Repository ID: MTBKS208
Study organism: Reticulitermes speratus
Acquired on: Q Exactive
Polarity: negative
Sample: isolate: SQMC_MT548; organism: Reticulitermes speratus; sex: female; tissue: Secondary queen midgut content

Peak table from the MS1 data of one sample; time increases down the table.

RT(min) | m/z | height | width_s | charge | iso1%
31.51 | 745.502 | 5.7e4 | 11 | 1 | 55
31.54 | 320.886 | 1.2e5 | 8 | - | -
31.54 | 307.856 | 1.1e5 | 8 | - | -
31.54 | 426.839 | 4.8e4 | 9 | - | -
31.61 | 659.513 | 3.3e5 | 21 | 1 | 41
31.64 | 847.534 | 7.9e4 | 12 | 1 | 55
31.68 | 784.513 | 5.8e4 | 26 | 1 | 50
31.72 | 641.502 | 1.8e5 | 19 | 1 | 41
31.75 | 826.560 | 1.7e5 | 18 | 1 | 46
31.84 | 307.856 | 8.2e4 | 15 | - | -
31.84 | 471.836 | 4.4e4 | 554 | - | -
31.87 | 383.353 | 6.0e4 | 14 | 1 | 25
31.91 | 249.978 | 1.3e6 | 8 | - | -
31.91 | 235.926 | 1.2e6 | 8 | 1 | 4
31.91 | 352.853 | 5.1e5 | 8 | - | -
31.91 | 239.903 | 1.6e5 | 598 | - | -
31.91 | 348.859 | 1.5e5 | 8 | - | -
31.91 | 239.949 | 1.2e5 | 8 | - | -
31.91 | 285.908 | 1.2e5 | 82 | - | -
31.91 | 366.905 | 1.2e5 | 8 | - | -
31.91 | 299.919 | 9.6e4 | 26 | - | -
31.91 | 247.983 | 9.6e4 | 8 | - | -
31.91 | 225.897 | 8.6e4 | 8 | - | -
31.91 | 350.858 | 7.2e4 | 10 | - | -
31.91 | 387.875 | 7.2e4 | 1163 | - | -
31.91 | 233.931 | 7.1e4 | 8 | - | -
31.91 | 416.846 | 7.0e4 | 10 | - | -
31.91 | 367.906 | 6.4e4 | 12 | - | -
31.91 | 432.820 | 5.7e4 | 10 | - | -
31.91 | 315.893 | 5.6e4 | 18 | - | -
31.91 | 309.856 | 5.4e4 | 8 | - | -
31.91 | 361.889 | 5.1e4 | 8 | - | -
31.91 | 252.916 | 4.7e4 | 12 | - | -
31.91 | 264.030 | 4.3e4 | 8 | - | -
31.91 | 241.946 | 4.1e4 | 8 | - | -
31.95 | 747.565 | 3.7e5 | 26 | 1 | 46
31.98 | 815.552 | 6.5e4 | 28 | - | -
32.07 | 348.859 | 7.0e4 | 10 | - | -
32.10 | 352.853 | 6.3e5 | 8 | 1 | 8
32.10 | 366.905 | 2.0e5 | 8 | - | -
